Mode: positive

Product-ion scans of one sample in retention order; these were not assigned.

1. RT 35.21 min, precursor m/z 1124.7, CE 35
863.4:31 994.5:57 995.6:72 1037.7:32 1038.7:36 1065.6:730 1066.6:999 1095.8:29 1096.7:44 1105.7:162 1106.7:236

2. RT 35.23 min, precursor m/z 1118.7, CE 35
498.2:239 624.5:309 667.0:365 667.6:337 682.4:497 745.4:209 775.2:155 956.1:863 978.7:386 1014.2:331 1023.8:462 1043.5:301 1082.3:999 1100.4:427

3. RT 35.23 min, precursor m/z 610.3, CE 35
195.1:144 236.2:63 365.2:124 366.3:43 368.2:114 369.4:27 397.2:941 398.3:272 436.2:128 448.2:999 449.2:255 577.3:237 578.3:97 592.3:40

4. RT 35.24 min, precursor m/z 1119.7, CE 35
485.7:134 618.6:131 758.9:180 795.5:348 817.1:115 890.5:231 895.5:266 921.1:105 957.5:999 1048.6:216 1075.8:319 1079.7:254 1087.7:350 1100.9:125

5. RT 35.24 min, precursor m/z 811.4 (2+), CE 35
666.5:104 680.2:479 681.0:162 722.8:96 736.7:999 737.5:193 788.2:187 793.6:61 801.9:67 1065.5:64 1066.6:63 1164.6:108 1165.5:137 1222.6:67

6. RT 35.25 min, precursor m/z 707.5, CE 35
596.4:74 597.5:999 611.5:21 691.3:37

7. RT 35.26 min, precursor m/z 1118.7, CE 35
649.4:356 667.1:62 681.5:275 766.6:258 779.4:104 781.9:217 787.7:240 794.2:89 956.4:999 990.9:83 1038.0:172 1044.5:679 1100.4:313

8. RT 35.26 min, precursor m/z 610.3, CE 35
174.2:30 195.1:170 236.2:58 365.2:111 366.3:53 368.2:121 397.2:983 398.3:268 436.2:161 448.2:999 449.3:241 577.3:250 578.3:91 592.3:32

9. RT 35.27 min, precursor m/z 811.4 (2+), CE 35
666.5:88 680.1:536 681.1:81 722.4:65 723.2:76 736.6:999 737.4:193 788.2:170 793.3:93 1065.5:81 1066.6:59 1164.6:152 1165.6:121 1221.6:68

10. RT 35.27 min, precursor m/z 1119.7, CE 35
649.3:181 795.2:481 796.1:452 837.3:260 875.4:245 903.7:172 957.5:999 987.1:244 992.9:227 997.7:397 1015.0:273 1075.5:241 1085.2:209 1092.9:186

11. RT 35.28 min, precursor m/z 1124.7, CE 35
863.5:26 994.6:78 995.6:65 1037.7:34 1038.6:32 1065.7:987 1066.6:999 1095.7:38 1096.7:40 1105.7:232 1106.6:242

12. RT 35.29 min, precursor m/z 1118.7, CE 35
584.5:422 598.8:305 610.5:999 743.2:259 794.6:143 1088.4:185 1091.8:342 1100.6:539

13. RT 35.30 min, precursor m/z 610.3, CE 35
195.1:146 236.1:75 365.2:131 366.2:46 368.2:112 397.3:974 398.2:242 436.2:130 437.3:32 448.3:999 449.3:215 577.4:221 578.3:90 592.3:38

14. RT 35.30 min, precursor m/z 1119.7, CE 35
649.2:139 672.5:375 674.3:163 768.1:562 795.3:395 819.9:253 877.1:188 895.6:130 939.5:207 957.4:699 963.6:999 980.4:175 1035.5:528 1083.7:218

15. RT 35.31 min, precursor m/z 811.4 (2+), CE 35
666.0:83 680.1:441 680.9:73 722.7:131 736.6:999 737.5:158 788.2:162 789.0:51 793.1:51 1065.5:70 1164.5:125 1165.5:102 1221.5:57 1222.6:63

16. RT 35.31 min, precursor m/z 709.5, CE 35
597.5:999 691.4:31

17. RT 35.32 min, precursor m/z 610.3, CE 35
195.2:163 236.2:73 365.2:113 366.2:38 368.2:121 397.3:999 398.3:274 436.2:140 437.2:42 448.2:993 449.3:275 577.3:212 578.3:89 592.3:42

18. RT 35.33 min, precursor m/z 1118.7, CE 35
753.4:328 956.4:999 1008.7:303

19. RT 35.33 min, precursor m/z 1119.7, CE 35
668.2:482 674.5:716 767.2:446 781.8:132 795.1:469 809.4:388 811.0:153 878.5:132 941.6:322 957.4:999 1009.9:348 1069.3:751 1075.9:475

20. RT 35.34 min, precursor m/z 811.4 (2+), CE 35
666.2:106 680.1:444 681.0:105 722.3:57 722.9:69 736.6:999 737.5:146 787.8:75 788.6:140 793.2:94 1065.5:79 1164.5:139 1165.6:108 1221.6:61

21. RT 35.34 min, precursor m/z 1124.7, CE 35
863.4:29 994.6:72 995.6:61 1037.6:28 1038.7:39 1065.7:999 1066.6:877 1095.7:31 1096.8:33 1105.7:222 1106.7:252

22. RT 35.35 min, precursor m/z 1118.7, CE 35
602.6:188 609.4:999 775.5:343 837.4:382 956.5:389 1061.8:370 1101.0:278

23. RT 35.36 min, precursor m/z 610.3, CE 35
195.2:132 236.1:75 365.2:115 366.3:64 368.2:105 369.3:33 397.3:999 398.3:337 436.1:162 437.2:49 448.2:858 449.3:330 577.3:195 578.3:111

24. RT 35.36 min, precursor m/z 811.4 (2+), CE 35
666.3:131 680.2:506 681.0:124 722.3:64 723.1:82 736.7:999 737.5:315 788.1:198 789.0:69 793.7:102 1066.5:65 1164.6:146 1165.6:154 1222.6:72

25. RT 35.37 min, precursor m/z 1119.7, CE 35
604.0:462 776.2:97 785.8:119 795.2:290 811.8:675 877.3:300 893.0:92 947.5:149 980.7:329 1077.1:270 1087.2:677 1101.6:999

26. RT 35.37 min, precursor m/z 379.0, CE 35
310.0:307 311.0:999

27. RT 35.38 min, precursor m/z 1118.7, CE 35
665.2:585 667.7:306 748.5:542 1082.8:594 1100.3:999

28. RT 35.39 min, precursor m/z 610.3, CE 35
195.2:151 236.3:70 365.2:113 366.3:53 368.2:120 397.3:999 398.3:258 436.1:163 437.1:41 448.2:982 449.2:249 577.3:283 578.4:100 592.3:36

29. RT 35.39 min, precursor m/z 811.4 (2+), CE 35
665.8:64 666.5:79 680.1:511 681.0:103 722.7:140 736.6:999 737.4:201 788.2:195 789.0:65 793.6:72 801.8:76 1065.5:75 1164.5:130 1165.6:140

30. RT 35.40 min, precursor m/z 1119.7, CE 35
625.6:207 666.0:254 763.7:669 793.7:272 795.6:999 921.4:418 924.4:239 941.8:172 957.4:909 990.8:272 1031.8:290 1045.5:65 1055.4:246 1101.7:93

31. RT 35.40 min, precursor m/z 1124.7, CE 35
863.5:20 898.6:24 994.6:77 995.6:69 1037.7:36 1038.7:30 1065.7:999 1066.6:900 1095.6:28 1096.7:42 1105.6:212 1106.7:234

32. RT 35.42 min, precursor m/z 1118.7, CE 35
668.1:79 742.8:432 758.1:139 950.5:999 956.2:498 971.2:172 1004.7:696 1064.7:122 1100.2:291

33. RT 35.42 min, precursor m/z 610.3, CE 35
195.1:158 236.2:68 365.2:109 366.3:46 368.1:109 397.3:999 398.3:342 436.2:161 437.1:45 448.2:967 449.4:315 577.3:232 578.4:116 592.3:35

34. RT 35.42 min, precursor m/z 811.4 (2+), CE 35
666.1:128 680.1:483 680.9:73 722.6:128 736.6:999 737.5:183 787.9:81 788.6:132 793.2:81 801.7:79 1065.6:64 1164.6:167 1165.6:109 1221.5:65

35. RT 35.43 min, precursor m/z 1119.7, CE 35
619.3:184 666.7:246 741.8:241 747.2:450 753.2:223 795.4:507 936.7:232 947.3:357 957.0:216 990.4:148 1045.3:999 1087.1:822 1091.7:102 1101.7:690

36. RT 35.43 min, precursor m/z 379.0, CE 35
310.0:299 311.0:999

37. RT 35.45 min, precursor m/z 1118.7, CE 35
794.3:570 827.3:407 937.1:53 956.3:999 987.5:156 997.6:105 1086.9:605 1101.4:77

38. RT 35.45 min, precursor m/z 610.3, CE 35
195.2:142 236.2:70 365.3:108 366.3:43 368.2:101 397.3:999 398.3:225 434.3:29 436.1:125 448.2:994 449.2:206 577.3:228 578.4:90 592.3:36

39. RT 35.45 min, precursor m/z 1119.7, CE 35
399.5:218 783.6:295 795.3:999 809.4:613 821.6:48 857.8:218 863.7:194 876.7:307 882.6:137 916.0:319 957.4:241 962.3:319

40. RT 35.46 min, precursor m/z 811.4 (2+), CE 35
666.1:117 680.1:455 681.0:77 722.7:109 736.6:999 737.5:166 787.9:107 788.6:113 793.7:88 1065.5:72 1164.6:147 1165.6:122 1221.6:68 1222.6:55

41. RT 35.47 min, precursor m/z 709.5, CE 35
579.4:22 597.5:999 691.5:30

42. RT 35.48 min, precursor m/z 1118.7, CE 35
632.3:348 794.5:190 827.3:170 910.5:341 938.3:386 956.7:917 972.1:734 1016.7:999 1086.4:420

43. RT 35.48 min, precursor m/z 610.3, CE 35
195.0:142 236.2:74 365.3:104 366.4:41 368.1:114 397.3:966 398.3:251 436.1:136 437.3:31 448.3:999 449.4:228 577.3:219 578.4:96 592.3:49

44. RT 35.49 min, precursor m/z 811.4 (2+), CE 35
666.0:241 680.1:800 681.0:129 722.7:169 736.4:999 737.1:879 788.1:326 793.2:87 801.7:83 1065.5:128 1066.5:84 1164.6:257 1165.6:158 1221.6:91

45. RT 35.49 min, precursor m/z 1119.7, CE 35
490.9:657 521.3:826 649.6:291 681.7:959 829.0:356 891.6:318 904.6:640 927.5:300 939.3:327 957.6:999 990.7:614 1008.5:389 1055.3:376 1091.7:300

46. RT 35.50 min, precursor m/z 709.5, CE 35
597.5:999 611.4:28 691.5:23

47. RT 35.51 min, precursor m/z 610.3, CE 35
195.1:140 236.2:73 365.3:115 368.2:102 369.3:38 397.3:999 398.3:245 436.1:127 437.4:36 448.2:930 449.3:246 577.3:232 578.2:84 592.4:43

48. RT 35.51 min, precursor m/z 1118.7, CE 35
794.5:353 956.3:519 964.5:999

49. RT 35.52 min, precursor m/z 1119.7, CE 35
552.1:277 568.3:355 706.5:768 796.1:237 830.1:946 885.2:492 957.4:782 960.0:568 962.9:382 997.2:293 1011.7:659 1036.5:692 1047.7:278 1091.6:999

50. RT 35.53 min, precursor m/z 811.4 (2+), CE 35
666.1:107 679.9:277 680.6:314 722.6:131 736.6:999 737.5:153 788.2:173 789.0:65 793.1:63 794.0:49 1065.5:68 1164.6:170 1165.5:126 1222.5:66

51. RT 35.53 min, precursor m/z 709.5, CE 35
596.3:40 597.4:999 691.3:30

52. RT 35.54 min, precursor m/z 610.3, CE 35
195.1:144 236.2:76 365.2:121 366.3:51 368.3:107 397.3:995 398.3:234 434.2:31 436.2:137 448.2:999 449.3:230 577.3:243 578.4:76 592.3:31

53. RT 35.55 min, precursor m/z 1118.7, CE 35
487.4:253 606.5:539 671.8:456 865.8:84 938.5:192 956.7:999 1008.3:84 1022.3:379 1043.3:439 1074.2:129 1082.6:180

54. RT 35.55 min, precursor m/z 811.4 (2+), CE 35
666.1:179 679.8:349 680.5:449 722.6:159 736.3:544 737.1:999 787.9:140 788.6:141 793.4:138 1065.5:77 1066.5:77 1164.6:224 1165.6:157 1221.7:81

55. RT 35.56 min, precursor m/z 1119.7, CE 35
392.7:164 497.7:322 726.6:505 877.9:469 925.2:77 977.6:126 997.0:999 1034.9:155

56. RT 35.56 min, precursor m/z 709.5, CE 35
596.2:37 597.4:999 611.5:33

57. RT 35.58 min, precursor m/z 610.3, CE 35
195.1:161 236.2:70 365.2:122 366.3:49 368.2:102 397.2:967 398.2:333 436.1:136 437.2:46 448.2:999 449.2:276 577.3:209 578.4:97 592.2:42

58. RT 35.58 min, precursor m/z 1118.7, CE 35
610.0:162 956.2:336 962.6:853 1028.3:261 1087.3:999 1091.6:331 1100.3:311

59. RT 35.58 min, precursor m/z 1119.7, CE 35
639.2:830 689.3:105 721.8:159 841.3:240 893.5:212 921.5:225 940.2:367 957.3:529 962.7:271 987.5:545 1029.2:140 1087.5:558 1091.5:999 1092.7:416

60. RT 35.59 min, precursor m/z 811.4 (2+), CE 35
665.8:67 666.5:79 679.8:255 680.6:342 722.7:139 727.9:64 736.6:999 737.5:152 788.2:143 793.6:70 1065.6:77 1164.5:148 1165.5:137 1221.6:69

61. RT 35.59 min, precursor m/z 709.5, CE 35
597.5:999 691.3:33

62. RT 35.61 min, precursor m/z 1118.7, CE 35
443.5:592 485.3:787 520.3:483 631.9:999 649.2:680 695.5:385 791.5:321 871.4:763 1059.5:857 1074.4:593

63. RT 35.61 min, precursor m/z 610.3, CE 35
195.1:128 224.1:32 236.2:60 365.2:95 366.4:38 368.2:102 397.3:999 398.3:205 434.2:28 436.1:139 448.2:873 449.2:214 577.3:219 578.3:88

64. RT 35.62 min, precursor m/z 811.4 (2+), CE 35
666.2:119 680.1:382 680.9:100 722.7:82 736.6:999 737.5:143 788.1:165 789.1:51 793.2:80 801.7:61 1065.5:65 1164.5:138 1165.5:113 1221.6:64

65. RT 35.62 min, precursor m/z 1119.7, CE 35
400.3:252 501.4:407 763.5:227 795.3:485 821.9:293 875.3:196 939.5:249 957.4:698 965.4:210 1008.4:224 1055.2:282 1091.8:999 1101.2:466 1102.2:605

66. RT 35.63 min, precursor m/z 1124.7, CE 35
863.5:22 994.5:59 995.5:72 1037.7:40 1038.6:47 1065.7:794 1066.6:999 1095.7:28 1096.6:31 1105.7:183 1106.7:236

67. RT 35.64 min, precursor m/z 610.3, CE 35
195.1:151 236.2:77 365.3:133 366.3:46 368.2:113 397.2:983 398.2:228 434.2:31 436.2:132 448.2:999 449.2:245 577.3:216 578.3:90 592.3:44

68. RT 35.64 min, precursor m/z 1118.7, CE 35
794.3:977 955.9:999 1100.1:288

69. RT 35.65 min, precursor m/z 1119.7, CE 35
353.4:832 634.3:311 673.4:320 768.9:430 783.5:453 841.2:454 862.6:302 901.4:492 906.4:720 957.3:999 973.2:311 977.4:954 1021.6:404 1101.2:270

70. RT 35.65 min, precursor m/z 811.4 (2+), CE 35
666.1:126 680.2:468 681.0:63 722.7:128 727.7:57 736.6:999 737.6:203 788.1:179 793.2:59 794.0:53 1065.4:76 1164.6:149 1165.6:122 1221.6:67

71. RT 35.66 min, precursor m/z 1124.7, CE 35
863.5:26 864.7:21 994.6:53 995.6:73 1037.8:23 1038.8:37 1065.7:652 1066.7:999 1096.7:41 1105.7:141 1106.7:270

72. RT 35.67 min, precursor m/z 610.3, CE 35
195.1:134 236.1:71 365.3:114 366.2:51 368.2:128 397.2:997 398.3:268 434.2:42 436.2:149 437.2:38 448.2:999 449.2:252 577.3:221 578.3:110

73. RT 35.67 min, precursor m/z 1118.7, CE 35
610.3:524 681.4:397 812.7:382 902.7:869 921.4:452 990.7:999 1062.5:877 1091.6:157 1103.5:211

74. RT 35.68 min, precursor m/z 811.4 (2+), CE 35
666.1:194 680.1:648 681.1:119 723.1:132 736.4:632 737.0:999 788.2:225 789.0:73 1065.5:86 1066.5:71 1164.6:166 1165.5:176 1221.7:67 1222.7:72

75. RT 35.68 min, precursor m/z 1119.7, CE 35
315.2:275 419.8:775 615.4:239 723.1:417 739.9:251 763.4:999 826.6:247 859.5:794 939.3:289 957.3:747 993.6:105 1000.5:257 1045.0:536 1083.6:605

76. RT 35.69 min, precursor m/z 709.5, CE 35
596.4:83 597.5:999 611.4:22 691.4:30

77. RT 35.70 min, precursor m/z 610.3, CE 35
195.2:146 236.2:80 365.3:105 366.3:40 368.3:104 397.3:999 398.3:233 436.2:141 437.3:31 448.2:911 449.2:229 577.3:225 578.3:90 592.3:34

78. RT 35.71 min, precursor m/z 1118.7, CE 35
368.3:153 508.7:274 809.4:255 881.6:999 935.7:375 955.8:145 1012.8:326 1083.0:199 1091.4:208

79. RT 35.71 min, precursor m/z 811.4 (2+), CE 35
666.1:187 680.1:712 681.1:115 722.7:187 736.3:732 737.0:999 788.1:242 793.1:79 794.1:90 801.6:99 1065.5:105 1164.5:245 1165.5:151 1221.6:88

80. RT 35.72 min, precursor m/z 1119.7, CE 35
737.6:600 761.4:402 777.1:892 795.2:740 823.1:309 909.5:648 910.2:451 957.5:995 1075.6:779 1088.1:999

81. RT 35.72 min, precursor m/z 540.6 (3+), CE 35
165.4:269 258.3:386 404.6:345 408.4:260 412.2:269 431.3:999 441.1:330 467.3:440 469.1:652 488.4:589 522.3:613 523.3:438 626.3:316 681.2:352

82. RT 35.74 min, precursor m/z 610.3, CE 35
195.1:146 236.1:79 365.2:111 366.2:46 368.2:106 397.3:978 398.3:235 434.2:30 436.1:158 448.2:999 449.3:255 577.3:223 578.3:86 592.3:33

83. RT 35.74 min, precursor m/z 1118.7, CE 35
376.6:999 665.8:168 697.5:479 907.1:227 989.4:781

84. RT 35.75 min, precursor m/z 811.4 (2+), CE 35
665.8:125 666.5:149 680.1:824 681.0:139 722.6:202 727.9:110 736.3:897 737.0:999 788.2:273 793.6:125 1065.5:119 1164.5:236 1165.6:154 1221.7:94

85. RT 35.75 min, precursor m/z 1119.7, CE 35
587.7:999 620.4:711 749.6:288 876.3:220 989.5:232 1039.2:669 1061.8:194 1101.1:275

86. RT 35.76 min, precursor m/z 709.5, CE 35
596.5:75 597.5:999 691.3:27

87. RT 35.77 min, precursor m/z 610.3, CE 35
195.1:133 236.2:68 365.2:118 366.2:47 368.2:115 397.2:999 398.2:225 436.3:119 437.3:30 448.2:919 449.3:235 577.3:220 578.4:94 592.3:37

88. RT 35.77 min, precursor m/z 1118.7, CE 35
624.5:122 666.5:507 680.5:462 788.5:89 820.4:339 935.0:362 1038.8:999 1075.7:204

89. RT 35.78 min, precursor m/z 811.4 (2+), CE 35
666.2:153 679.8:220 680.5:471 722.7:112 736.3:529 737.1:999 787.8:88 788.6:275 793.4:84 801.7:72 1065.6:85 1164.5:170 1165.6:170 1222.6:74

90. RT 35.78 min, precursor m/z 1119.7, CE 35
406.3:391 560.2:516 570.8:70 701.6:710 739.8:348 777.4:308 810.7:223 956.2:574 957.3:232 1008.8:999 1012.4:338 1101.4:762

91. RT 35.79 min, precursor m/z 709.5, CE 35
579.6:28 596.5:70 597.6:999 691.5:27
